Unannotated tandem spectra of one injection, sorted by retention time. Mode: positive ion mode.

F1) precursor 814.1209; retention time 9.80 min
(226.9411 6)
(337.1462 5)
(406.0746 5)
(429.3317 100)
(429.3833 5)
(430.2697 5)
(430.3347 27)
(810.5749 5)
(811.5808 6)
(812.4882 5)

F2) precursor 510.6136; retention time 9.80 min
(209.1526 29)
(237.1420 27)
(351.1788 26)
(429.3266 46)
(444.2884 24)
(499.3527 23)
(507.3251 56)
(508.2899 23)
(508.3278 38)
(508.5835 100)

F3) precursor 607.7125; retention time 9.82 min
(162.0892 32)
(274.2120 27)
(279.1983 30)
(304.2247 67)
(305.2278 24)
(336.9274 39)
(370.1823 70)
(371.1890 26)
(469.9257 25)
(605.4340 100)

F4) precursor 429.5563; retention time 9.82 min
(145.0973 53)
(158.9660 57)
(195.0661 40)
(226.9488 100)
(294.9413 37)
(329.2368 34)
(361.2350 36)
(386.2930 45)
(394.3732 36)
(427.2482 75)

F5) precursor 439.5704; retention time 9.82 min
(159.0745 13)
(183.0309 14)
(217.1992 11)
(305.1699 14)
(312.1011 15)
(315.3079 15)
(347.8576 14)
(371.1645 13)
(437.2365 100)
(437.3936 14)

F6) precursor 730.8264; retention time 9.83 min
(95.0491 25)
(162.0063 26)
(226.9533 32)
(286.2454 24)
(412.1153 25)
(474.2380 25)
(518.2068 27)
(667.4070 28)
(727.4540 97)
(728.4677 100)

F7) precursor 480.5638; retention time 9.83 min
(111.0767 73)
(215.1456 60)
(226.2225 62)
(254.2581 62)
(279.1926 100)
(439.3249 66)
(439.3916 62)
(447.4355 62)
(477.3760 93)
(478.4061 95)

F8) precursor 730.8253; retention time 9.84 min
(139.1138 34)
(226.9490 51)
(342.2075 34)
(446.2479 51)
(474.2426 67)
(476.2374 75)
(495.4681 34)
(543.1671 41)
(727.4608 98)
(728.4620 100)

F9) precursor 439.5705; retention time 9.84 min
(99.9605 18)
(189.1623 17)
(190.9837 17)
(231.1391 24)
(306.8909 24)
(349.3366 20)
(417.2331 18)
(422.2713 20)
(437.2379 100)
(437.7632 31)

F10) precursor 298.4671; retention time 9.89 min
(45.9894 79)
(154.0580 68)
(159.0617 79)
(165.0107 82)
(184.8889 91)
(214.2241 91)
(229.0981 100)
(258.2772 68)
(275.2509 91)
(283.2267 66)

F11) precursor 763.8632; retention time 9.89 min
(138.0477 20)
(268.0835 28)
(362.9247 25)
(633.3287 28)
(634.3455 71)
(635.3531 30)
(636.3627 100)
(637.3669 52)
(760.4271 41)
(761.4495 81)

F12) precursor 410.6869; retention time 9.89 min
(145.8097 67)
(203.1792 68)
(213.1683 77)
(223.1222 77)
(230.0387 68)
(237.1112 82)
(324.2338 66)
(352.2906 99)
(393.3487 100)
(409.1821 70)

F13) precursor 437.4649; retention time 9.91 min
(149.0175 58)
(178.1137 62)
(282.3163 52)
(300.1087 58)
(302.2218 59)
(306.8918 53)
(371.1645 51)
(419.3617 53)
(434.2897 100)
(435.8358 63)

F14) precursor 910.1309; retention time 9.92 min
(226.9548 100)
(253.0563 24)
(256.9608 28)
(265.9688 28)
(270.9826 24)
(469.2586 35)
(504.3850 29)
(587.4961 28)
(907.5693 30)
(908.5412 27)

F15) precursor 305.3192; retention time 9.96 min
(135.0832 40)
(204.9953 32)
(225.1281 49)
(233.0144 30)
(249.1032 33)
(267.1645 43)
(285.1787 32)
(287.2319 36)
(289.2823 31)
(303.1010 100)

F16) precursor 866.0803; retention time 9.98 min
(226.9500 94)
(252.8793 84)
(282.1093 65)
(414.2214 59)
(457.3637 75)
(522.5400 75)
(611.4480 60)
(634.9099 59)
(863.5587 100)
(864.5629 79)

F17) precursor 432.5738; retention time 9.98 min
(126.0542 13)
(158.9678 17)
(161.1358 15)
(226.9516 100)
(227.9539 19)
(305.3775 15)
(397.2297 17)
(415.2516 27)
(430.3268 16)
(430.3823 13)

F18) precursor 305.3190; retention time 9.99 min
(143.1406 68)
(149.0271 87)
(158.9636 59)
(175.1521 69)
(183.1137 53)
(213.1621 54)
(216.8672 71)
(226.8926 76)
(303.1017 43)
(303.1395 100)

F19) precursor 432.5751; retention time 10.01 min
(158.0191 5)
(158.9624 8)
(158.9768 13)
(165.9879 6)
(226.9502 100)
(281.1104 6)
(415.2610 6)
(429.3199 8)
(430.2863 8)
(430.3889 10)

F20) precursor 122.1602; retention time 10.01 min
(69.0526 12)
(84.0708 21)
(91.0435 19)
(93.8768 18)
(94.0639 14)
(106.0652 58)
(107.0721 100)

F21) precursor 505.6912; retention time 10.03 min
(133.0875 34)
(199.9581 37)
(211.0839 34)
(232.1341 39)
(437.2381 100)
(438.2424 57)
(461.3857 45)
(461.4887 41)
(468.7747 40)
(503.2827 78)

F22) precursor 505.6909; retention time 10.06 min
(147.0418 57)
(166.0954 67)
(299.0954 66)
(314.1695 58)
(320.8608 100)
(437.2316 74)
(455.8386 59)
(496.8184 60)
(502.3782 83)
(503.4151 63)

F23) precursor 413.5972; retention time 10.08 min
(109.1002 16)
(111.1167 16)
(159.1174 46)
(161.1348 19)
(173.1330 19)
(185.1337 18)
(353.3202 45)
(395.3677 100)
(396.3706 34)
(411.3624 18)

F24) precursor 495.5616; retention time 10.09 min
(158.0191 20)
(158.9648 40)
(226.9487 100)
(227.0182 21)
(232.1339 23)
(362.9214 47)
(395.2292 25)
(410.1971 20)
(429.3165 20)
(492.5509 37)

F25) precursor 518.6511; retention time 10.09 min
(249.0654 18)
(305.1299 51)
(361.1915 100)
(362.1941 23)
(363.2008 10)
(417.2539 29)
(418.2551 12)
(473.3187 66)
(474.3202 41)
(516.3698 12)

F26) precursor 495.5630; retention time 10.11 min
(216.1496 20)
(226.9498 61)
(294.9376 24)
(414.2891 21)
(437.2439 23)
(454.3684 22)
(463.2731 20)
(492.5707 21)
(493.4200 20)
(495.5675 100)

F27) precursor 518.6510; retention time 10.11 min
(226.9552 24)
(249.0664 15)
(305.1297 67)
(361.1922 52)
(417.2542 39)
(418.2485 17)
(451.3765 22)
(473.3190 100)
(473.9846 13)
(474.3219 53)

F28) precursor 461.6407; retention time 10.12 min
(122.0981 83)
(133.0991 91)
(153.1008 87)
(226.9638 77)
(287.1468 70)
(292.2228 91)
(385.3360 75)
(393.2144 87)
(428.3576 87)
(459.3971 100)

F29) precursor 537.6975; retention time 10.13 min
(107.0514 38)
(210.1166 42)
(268.9778 43)
(322.1470 41)
(495.2982 100)
(496.0312 44)
(496.2959 51)
(514.8980 38)
(535.3212 49)
(535.3868 52)

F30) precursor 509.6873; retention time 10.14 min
(226.9459 38)
(306.8993 41)
(424.0975 31)
(462.4293 32)
(506.4185 53)
(506.7812 29)
(507.3269 100)
(507.3979 60)
(507.4370 39)
(507.8018 37)

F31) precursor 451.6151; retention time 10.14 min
(161.0949 33)
(208.2404 36)
(271.2078 42)
(317.9540 35)
(329.3250 47)
(371.1660 34)
(387.8274 42)
(413.2662 100)
(414.1185 34)
(449.2043 44)

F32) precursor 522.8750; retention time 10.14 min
(150.0876 62)
(154.0524 63)
(252.1448 64)
(270.3282 61)
(320.8567 98)
(365.2408 58)
(455.1760 60)
(490.3006 59)
(520.5853 100)
(521.3644 63)

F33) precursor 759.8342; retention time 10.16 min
(218.1136 25)
(226.9496 42)
(268.0942 38)
(346.2949 25)
(362.9198 32)
(393.3085 25)
(632.3247 100)
(633.3322 39)
(634.3400 60)
(636.3660 55)

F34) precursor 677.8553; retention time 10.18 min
(134.9972 22)
(226.9536 22)
(313.2763 28)
(337.8648 23)
(365.2282 100)
(399.3571 23)
(404.9047 23)
(421.2569 33)
(613.3294 25)
(675.4670 26)

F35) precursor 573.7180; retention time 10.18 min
(191.0648 72)
(261.0782 73)
(333.6685 72)
(368.9502 73)
(405.1351 81)
(529.3093 76)
(570.3205 72)
(570.3808 84)
(570.8893 76)
(571.4318 100)

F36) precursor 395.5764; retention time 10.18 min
(133.1013 12)
(139.1480 10)
(195.1706 10)
(289.2881 10)
(313.9333 11)
(315.2990 16)
(357.3825 10)
(362.6942 11)
(393.2083 100)
(393.2961 11)

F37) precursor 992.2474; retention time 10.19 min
(161.1304 42)
(217.2625 41)
(226.9515 100)
(227.9573 50)
(352.8982 40)
(430.9225 77)
(539.9083 40)
(667.4033 40)
(702.8174 40)
(990.6180 56)

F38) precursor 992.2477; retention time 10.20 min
(226.9534 100)
(270.9751 93)
(272.0809 49)
(311.9314 52)
(512.7889 55)
(527.4310 57)
(649.4043 54)
(677.5017 53)
(679.5333 55)
(990.6168 55)

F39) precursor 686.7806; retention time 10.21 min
(145.9753 18)
(268.9688 22)
(271.0743 24)
(411.1412 18)
(414.2964 20)
(474.2374 26)
(643.4403 23)
(656.4938 23)
(683.4321 85)
(684.4385 100)

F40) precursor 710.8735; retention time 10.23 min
(226.9487 29)
(346.2363 100)
(347.2407 50)
(348.2497 18)
(362.9283 18)
(436.2689 28)
(454.2953 31)
(455.2947 44)
(707.4048 23)
(707.5186 26)

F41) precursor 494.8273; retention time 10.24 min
(158.9660 31)
(159.0338 28)
(226.9503 100)
(366.2653 35)
(446.7733 31)
(455.3172 35)
(456.3579 35)
(492.5480 91)
(493.2329 55)
(493.3025 36)

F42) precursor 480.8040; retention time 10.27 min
(158.9654 48)
(256.2998 92)
(338.1624 39)
(361.1891 44)
(396.8696 48)
(437.2493 43)
(441.3062 100)
(466.3331 40)
(477.3361 41)
(479.2508 50)

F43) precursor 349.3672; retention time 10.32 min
(147.0666 55)
(160.1275 63)
(214.0146 63)
(289.1811 91)
(307.2655 82)
(316.1524 55)
(333.1142 75)
(347.1290 100)
(347.1613 100)
(347.2561 60)

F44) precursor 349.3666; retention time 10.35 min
(160.1303 64)
(161.1364 86)
(217.0087 83)
(218.1680 63)
(307.1439 78)
(307.2869 64)
(318.1442 64)
(329.1719 64)
(347.1310 100)
(347.2494 71)

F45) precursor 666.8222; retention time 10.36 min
(226.9496 26)
(242.2494 15)
(249.9524 13)
(362.9327 24)
(430.9176 21)
(436.2809 47)
(437.2841 29)
(454.2961 100)
(455.2988 46)
(664.4660 22)

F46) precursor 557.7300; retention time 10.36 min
(205.1611 100)
(226.9482 86)
(251.0356 76)
(280.2584 79)
(352.8962 88)
(429.2168 74)
(443.3753 76)
(460.3254 85)
(470.2088 72)
(554.9097 72)

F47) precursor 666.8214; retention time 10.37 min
(161.0577 10)
(226.9513 22)
(420.2303 12)
(430.9178 22)
(436.2827 68)
(437.2870 28)
(454.2923 100)
(455.2960 67)
(456.2971 17)
(664.4878 17)

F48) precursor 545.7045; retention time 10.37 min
(135.0073 39)
(254.2392 40)
(293.1306 55)
(324.9586 33)
(419.2768 52)
(530.4577 36)
(543.1156 38)
(543.3131 34)
(543.4030 100)
(543.5655 36)

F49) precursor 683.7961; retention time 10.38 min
(226.9489 100)
(255.1887 58)
(301.0965 52)
(441.7222 52)
(461.8851 52)
(613.3503 53)
(614.4694 47)
(646.4770 51)
(681.3715 60)
(681.4788 56)

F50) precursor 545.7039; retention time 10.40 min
(158.9620 55)
(166.0865 56)
(270.9808 57)
(293.1378 100)
(306.8865 48)
(334.1714 51)
(512.3232 48)
(530.3806 48)
(543.2277 49)
(543.4011 82)

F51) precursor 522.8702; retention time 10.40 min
(198.9987 72)
(207.9867 65)
(239.1539 69)
(249.0603 64)
(252.8784 72)
(372.0628 100)
(453.1785 68)
(490.8203 68)
(520.4520 89)
(520.5740 84)

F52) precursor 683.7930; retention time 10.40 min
(200.9541 72)
(267.1136 75)
(301.1832 82)
(357.2047 81)
(403.1064 87)
(474.2287 70)
(510.3481 78)
(619.8727 87)
(635.3389 75)
(681.4415 100)

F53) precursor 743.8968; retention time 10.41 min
(171.0174 80)
(249.9465 68)
(270.9775 100)
(307.1654 68)
(376.1728 69)
(430.9254 74)
(461.2915 68)
(485.7029 81)
(605.3849 69)
(741.4655 80)

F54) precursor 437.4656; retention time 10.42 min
(135.1185 100)
(193.1981 80)
(300.9588 75)
(301.1700 83)
(302.1715 70)
(365.1375 81)
(371.1669 63)
(434.2846 76)
(435.2087 63)
(435.2784 63)

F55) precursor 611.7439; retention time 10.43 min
(265.9622 53)
(303.1026 53)
(339.1596 52)
(534.3975 48)
(537.4282 50)
(540.8976 84)
(576.3834 100)
(608.4631 53)
(608.9638 47)
(609.4077 79)

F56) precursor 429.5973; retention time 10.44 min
(147.1166 7)
(158.9633 9)
(171.1183 12)
(175.1101 9)
(226.9503 100)
(394.3490 8)
(411.3597 12)
(413.3751 7)
(427.2785 34)
(427.3655 11)

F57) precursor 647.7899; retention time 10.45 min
(158.9626 93)
(226.9476 73)
(234.1469 86)
(320.8679 80)
(447.9099 80)
(456.7822 73)
(603.3950 82)
(611.4122 75)
(645.3785 100)
(645.4810 92)

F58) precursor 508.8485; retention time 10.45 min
(210.1129 14)
(244.1212 11)
(276.1543 15)
(306.9025 11)
(372.1669 12)
(378.3800 12)
(472.3744 11)
(475.8054 12)
(492.5460 12)
(507.3261 100)

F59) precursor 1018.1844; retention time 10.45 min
(150.1378 34)
(265.9619 61)
(347.0874 36)
(363.9186 36)
(508.2340 40)
(888.5173 35)
(890.5557 38)
(1014.6835 36)
(1015.6397 100)
(1016.6350 69)

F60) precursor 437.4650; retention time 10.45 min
(55.8930 49)
(184.8850 55)
(239.1573 63)
(254.9415 57)
(301.1733 100)
(356.2207 59)
(367.7775 58)
(372.1516 67)
(393.2059 54)
(435.3388 53)

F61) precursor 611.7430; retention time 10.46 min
(93.0716 100)
(158.9647 92)
(163.1485 85)
(312.1303 97)
(403.9383 84)
(472.9216 98)
(479.1051 92)
(600.0031 85)
(609.3608 95)
(609.4753 98)

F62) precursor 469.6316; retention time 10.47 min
(151.0392 35)
(172.1136 70)
(200.9494 61)
(245.2081 35)
(268.9749 36)
(283.1756 57)
(337.1599 37)
(395.3564 49)
(466.5395 98)
(467.5363 100)

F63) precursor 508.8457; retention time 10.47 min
(139.1099 17)
(173.0773 20)
(268.2803 16)
(421.2235 26)
(427.2763 16)
(441.2902 26)
(471.3851 31)
(505.4300 20)
(507.0926 16)
(507.3262 100)

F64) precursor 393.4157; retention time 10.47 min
(158.9577 83)
(375.3454 70)
(391.1111 56)
(391.1950 100)
(391.3158 84)

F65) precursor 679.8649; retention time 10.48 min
(116.0513 29)
(121.0641 29)
(135.0021 34)
(324.2365 32)
(356.3008 31)
(367.2439 38)
(614.3400 40)
(675.4604 38)
(676.4724 50)
(677.4879 100)

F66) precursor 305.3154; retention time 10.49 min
(139.9843 40)
(163.0450 46)
(200.0928 42)
(234.1175 56)
(238.9050 47)
(241.2366 53)
(267.1802 42)
(269.1840 43)
(293.1729 45)
(303.1043 100)

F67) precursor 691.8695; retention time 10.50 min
(226.9506 21)
(313.2787 23)
(379.2468 100)
(380.2465 16)
(435.2667 21)
(484.2029 17)
(629.4836 21)
(667.7876 18)
(688.8304 17)
(689.3952 24)

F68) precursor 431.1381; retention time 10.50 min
(150.0604 13)
(159.1159 13)
(175.1488 9)
(226.9507 100)
(229.1455 9)
(311.2944 9)
(321.0775 10)
(385.2902 10)
(429.3130 23)
(429.3720 51)

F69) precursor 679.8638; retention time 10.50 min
(270.9819 29)
(305.1515 20)
(367.2473 21)
(509.3537 20)
(546.4659 21)
(613.3425 38)
(661.4621 20)
(676.4816 54)
(677.4870 100)
(677.7320 21)

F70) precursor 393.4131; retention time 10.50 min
(149.0240 100)
(158.9654 67)
(215.0511 70)
(226.9518 65)
(232.0701 63)
(309.9842 60)
(311.1342 63)
(391.1552 63)
(391.2611 65)
(391.3477 63)

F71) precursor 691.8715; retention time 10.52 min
(129.9880 29)
(263.1718 25)
(271.0768 37)
(311.2897 26)
(313.2733 82)
(336.2176 24)
(379.2414 100)
(435.2674 28)
(689.4208 25)
(689.5101 53)

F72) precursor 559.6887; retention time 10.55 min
(216.9190 93)
(218.9191 79)
(263.2428 84)
(288.9226 77)
(319.0692 66)
(362.9307 85)
(493.4084 64)
(556.3477 78)
(557.3602 82)
(557.4254 100)

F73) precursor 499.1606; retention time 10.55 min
(145.0981 11)
(158.9641 21)
(226.9505 100)
(227.1285 12)
(227.9560 22)
(362.9271 36)
(455.3640 12)
(463.2695 12)
(463.7749 11)
(497.3418 12)

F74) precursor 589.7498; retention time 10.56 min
(173.0734 100)
(243.1093 46)
(253.8694 41)
(286.1292 41)
(352.0878 44)
(385.2229 43)
(456.8378 40)
(516.3137 40)
(525.2838 42)
(556.8687 38)

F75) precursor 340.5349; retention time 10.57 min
(135.0031 67)
(282.2781 65)
(299.1499 74)
(306.3226 97)
(308.2723 100)

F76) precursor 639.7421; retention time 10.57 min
(148.1212 38)
(216.0930 38)
(246.1023 39)
(283.2649 100)
(305.1190 40)
(431.9556 40)
(437.1524 40)
(554.3166 48)
(636.4779 53)
(637.4714 52)

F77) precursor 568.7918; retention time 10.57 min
(158.9628 41)
(169.1132 16)
(226.9507 100)
(294.9421 42)
(362.9265 98)
(363.9355 17)
(430.9087 49)
(431.9161 16)
(565.4503 41)
(566.4417 50)

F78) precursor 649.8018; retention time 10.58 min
(158.9633 31)
(183.0639 40)
(226.9552 55)
(252.9030 28)
(336.9433 27)
(382.2913 30)
(515.8886 30)
(515.9286 28)
(620.4286 30)
(647.4511 100)

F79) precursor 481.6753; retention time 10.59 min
(124.1078 7)
(226.9537 11)
(242.2789 10)
(441.2980 100)
(442.2998 26)
(443.2980 10)
(477.3246 7)
(479.2458 13)
(479.3996 11)
(479.6705 6)

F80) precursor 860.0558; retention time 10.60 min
(315.1532 5)
(441.2967 100)
(442.2991 30)
(443.3006 5)
(755.5797 5)

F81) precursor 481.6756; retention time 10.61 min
(243.9433 6)
(362.6776 5)
(411.2342 5)
(413.3062 7)
(441.2954 100)
(442.3012 31)
(443.3055 5)
(449.6566 5)
(474.3150 7)
(479.4258 6)

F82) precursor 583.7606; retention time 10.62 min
(128.9528 58)
(135.0027 64)
(195.1413 63)
(226.9549 100)
(268.9699 74)
(282.2888 67)
(311.9244 58)
(373.4221 62)
(379.9193 64)
(581.8361 58)

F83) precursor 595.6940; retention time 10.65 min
(177.1068 45)
(226.9491 70)
(259.1161 43)
(298.1965 54)
(346.7825 42)
(456.8489 80)
(457.3536 100)
(518.3022 44)
(525.2872 46)
(550.3403 44)

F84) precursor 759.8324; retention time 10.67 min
(226.9507 44)
(336.9340 49)
(537.2945 34)
(632.3344 47)
(633.3334 44)
(634.3409 100)
(636.3655 44)
(646.3406 47)
(756.4550 46)
(757.4938 36)

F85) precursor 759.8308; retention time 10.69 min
(226.9506 39)
(488.8641 35)
(535.2798 24)
(632.3287 100)
(633.3300 44)
(635.3465 42)
(636.3578 34)
(637.3697 34)
(756.4626 29)
(757.4628 27)

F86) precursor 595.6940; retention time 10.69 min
(184.8902 50)
(226.9453 59)
(252.8803 80)
(282.3239 59)
(477.2891 50)
(509.2643 59)
(525.2864 100)
(531.3696 50)
(592.9115 48)
(593.3436 46)

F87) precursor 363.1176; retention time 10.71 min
(158.9628 61)
(160.9667 9)
(219.1498 9)
(226.9503 100)
(227.9518 16)
(252.8791 11)
(255.1686 9)
(296.9735 12)
(361.1111 19)
(361.1487 15)

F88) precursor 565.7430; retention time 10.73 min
(158.9635 23)
(226.9511 100)
(294.9391 14)
(362.9243 100)
(430.9158 54)
(529.3211 14)
(562.3502 16)
(562.3982 16)
(563.3972 18)
(563.5103 14)

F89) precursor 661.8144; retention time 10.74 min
(137.1304 56)
(226.9512 65)
(252.8697 64)
(436.2182 65)
(524.8139 73)
(524.8572 56)
(593.3518 80)
(618.7407 56)
(659.3654 100)
(659.5776 55)

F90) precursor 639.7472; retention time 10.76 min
(117.0897 45)
(185.1302 46)
(215.0600 45)
(226.9514 65)
(283.2590 100)
(349.1708 45)
(569.3151 62)
(572.4359 55)
(637.3292 46)
(637.4362 78)

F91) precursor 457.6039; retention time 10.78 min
(107.0700 31)
(158.0815 38)
(352.2855 48)
(393.2146 56)
(410.3631 47)
(411.3666 60)
(419.2849 33)
(454.5008 48)
(455.3109 100)
(455.4924 34)

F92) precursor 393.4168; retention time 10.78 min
(115.0724 65)
(171.1358 64)
(191.1803 71)
(209.1924 67)
(241.2117 61)
(251.2391 60)
(307.2921 93)
(353.0963 79)
(378.3804 64)
(391.3109 100)

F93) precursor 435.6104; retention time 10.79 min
(149.0276 100)
(150.0341 49)
(179.1051 45)
(207.1052 53)
(226.9521 54)
(247.2437 48)
(432.3436 76)
(433.1983 62)
(433.2909 62)
(433.3466 63)

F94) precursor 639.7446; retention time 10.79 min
(153.0860 55)
(158.9658 50)
(243.1159 55)
(311.2985 52)
(413.2488 50)
(462.2371 55)
(499.3872 50)
(506.3159 82)
(569.3174 100)
(619.4073 51)

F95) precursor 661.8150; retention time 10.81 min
(197.0850 36)
(226.9478 87)
(252.8748 29)
(457.3600 88)
(592.8154 26)
(593.3337 100)
(622.7350 26)
(658.3793 37)
(659.3729 40)
(659.4843 37)

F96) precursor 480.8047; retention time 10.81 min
(171.0059 8)
(250.2469 8)
(403.0279 7)
(441.2974 100)
(442.2947 23)
(443.3275 9)
(474.8082 7)
(478.2297 7)
(478.3113 9)
(479.2555 11)

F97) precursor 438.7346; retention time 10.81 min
(97.0649 70)
(158.9671 64)
(207.1712 78)
(217.1073 100)
(235.0471 70)
(301.0086 64)
(301.1708 72)
(315.1622 65)
(371.1600 65)
(373.1626 64)

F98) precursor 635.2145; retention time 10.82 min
(158.9632 77)
(226.9497 100)
(227.9538 28)
(362.9261 64)
(430.9113 76)
(498.9010 50)
(566.8978 28)
(569.3110 24)
(617.4262 28)
(633.4645 30)

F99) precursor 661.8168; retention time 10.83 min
(226.9547 87)
(300.9707 53)
(489.3166 56)
(523.4125 53)
(535.3213 58)
(592.8149 50)
(593.3419 100)
(627.9393 53)
(658.5193 85)
(659.4790 53)

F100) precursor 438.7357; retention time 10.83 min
(214.2457 9)
(242.2805 5)
(255.2637 4)
(301.1776 4)
(320.8811 6)
(360.3152 5)
(362.9258 5)
(371.1626 6)
(423.3571 5)
(437.2344 100)

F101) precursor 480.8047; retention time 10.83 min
(158.9609 14)
(257.3085 8)
(419.1184 9)
(439.2980 8)
(441.2966 100)
(442.2982 23)
(444.2996 7)
(479.1623 8)
(479.2464 10)
(479.3015 9)

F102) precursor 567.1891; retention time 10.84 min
(158.9616 36)
(217.1162 22)
(226.9515 100)
(294.9355 26)
(362.9220 52)
(397.2943 26)
(430.9135 36)
(495.5626 22)
(564.3519 25)
(565.4416 81)

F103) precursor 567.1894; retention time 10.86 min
(158.9644 24)
(226.8687 15)
(226.9532 100)
(294.9359 33)
(362.9235 83)
(397.2973 24)
(430.9123 62)
(441.3151 16)
(565.2621 15)
(565.4386 37)

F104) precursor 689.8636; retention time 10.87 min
(158.9618 41)
(216.9230 34)
(271.0713 72)
(277.0659 38)
(381.2599 100)
(412.1545 31)
(686.4321 48)
(686.5112 30)
(687.3862 30)
(687.5119 33)

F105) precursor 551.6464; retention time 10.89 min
(136.1187 60)
(277.0699 60)
(352.7913 62)
(397.2982 70)
(481.2720 98)
(493.5615 82)
(537.4861 62)
(544.9660 61)
(549.3450 100)
(549.4474 93)

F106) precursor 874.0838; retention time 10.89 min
(158.9657 23)
(226.9516 36)
(430.9125 32)
(438.5048 39)
(441.2961 74)
(442.2983 29)
(455.3128 100)
(456.3174 29)
(457.2678 13)
(869.5786 14)

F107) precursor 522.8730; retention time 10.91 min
(226.9589 45)
(252.8699 45)
(385.1458 45)
(388.8507 49)
(455.3051 100)
(485.2888 52)
(519.5065 56)
(520.3326 60)
(520.5750 99)
(521.3406 100)

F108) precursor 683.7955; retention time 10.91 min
(126.1012 58)
(203.0628 58)
(226.9499 100)
(287.1645 64)
(311.1311 63)
(391.1903 58)
(566.8910 64)
(615.4991 88)
(617.4798 80)
(681.4641 97)

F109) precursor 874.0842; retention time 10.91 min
(226.9504 21)
(293.2109 10)
(329.1770 11)
(362.9238 14)
(438.5052 28)
(441.2961 100)
(442.2995 19)
(455.3159 88)
(456.3178 30)
(634.8705 11)

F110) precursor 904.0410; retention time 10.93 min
(226.9491 16)
(473.2329 18)
(515.2438 27)
(516.2493 16)
(575.2653 85)
(576.2694 21)
(634.8701 16)
(661.3021 100)
(662.3038 29)
(869.5535 22)

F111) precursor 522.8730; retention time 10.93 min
(252.8720 18)
(388.8556 18)
(455.3115 100)
(456.3100 29)
(458.3756 17)
(520.4967 18)
(520.5408 20)
(520.5798 25)
(521.3055 35)
(521.3564 26)

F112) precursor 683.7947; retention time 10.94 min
(109.1037 84)
(142.0598 84)
(158.9613 84)
(214.1512 98)
(226.9494 100)
(273.1357 77)
(356.1849 77)
(603.3036 77)
(619.5233 84)
(680.4161 98)

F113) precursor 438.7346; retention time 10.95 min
(193.1698 72)
(214.2571 95)
(242.2770 99)
(283.2872 71)
(287.3199 66)
(301.1747 100)
(315.1606 90)
(349.3320 59)
(371.2638 63)
(436.3229 59)

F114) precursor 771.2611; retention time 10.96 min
(226.9500 100)
(294.9355 23)
(327.1784 29)
(362.9275 66)
(430.9175 39)
(498.8996 40)
(566.8893 54)
(634.8732 64)
(702.8583 38)
(769.5737 25)

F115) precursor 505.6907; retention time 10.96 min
(166.0911 63)
(184.8873 84)
(301.1754 70)
(351.2460 65)
(371.1586 68)
(437.1462 74)
(437.2468 100)
(486.2102 60)
(496.8056 60)
(503.3987 71)

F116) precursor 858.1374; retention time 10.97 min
(113.1326 8)
(206.1566 8)
(337.1811 11)
(438.5034 50)
(439.5099 25)
(441.2987 100)
(442.3055 28)
(443.3101 12)
(756.5803 8)
(757.6026 11)

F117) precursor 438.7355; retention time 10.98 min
(173.0811 63)
(214.2489 89)
(301.1303 76)
(309.2041 76)
(310.1494 61)
(313.2476 67)
(357.1457 71)
(371.1669 71)
(406.2125 100)
(436.3418 57)

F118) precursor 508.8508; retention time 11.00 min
(226.9549 13)
(243.1135 14)
(254.2860 15)
(256.3078 13)
(270.2333 15)
(284.3311 14)
(318.7824 13)
(353.2507 13)
(505.7759 16)
(507.3280 100)

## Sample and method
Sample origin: Cyanobacteria
MS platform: maXis
Preparation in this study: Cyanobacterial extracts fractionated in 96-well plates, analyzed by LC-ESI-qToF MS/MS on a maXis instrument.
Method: LC-ESI-qToF MS/MS, maXis
Data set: Cyanobacteria
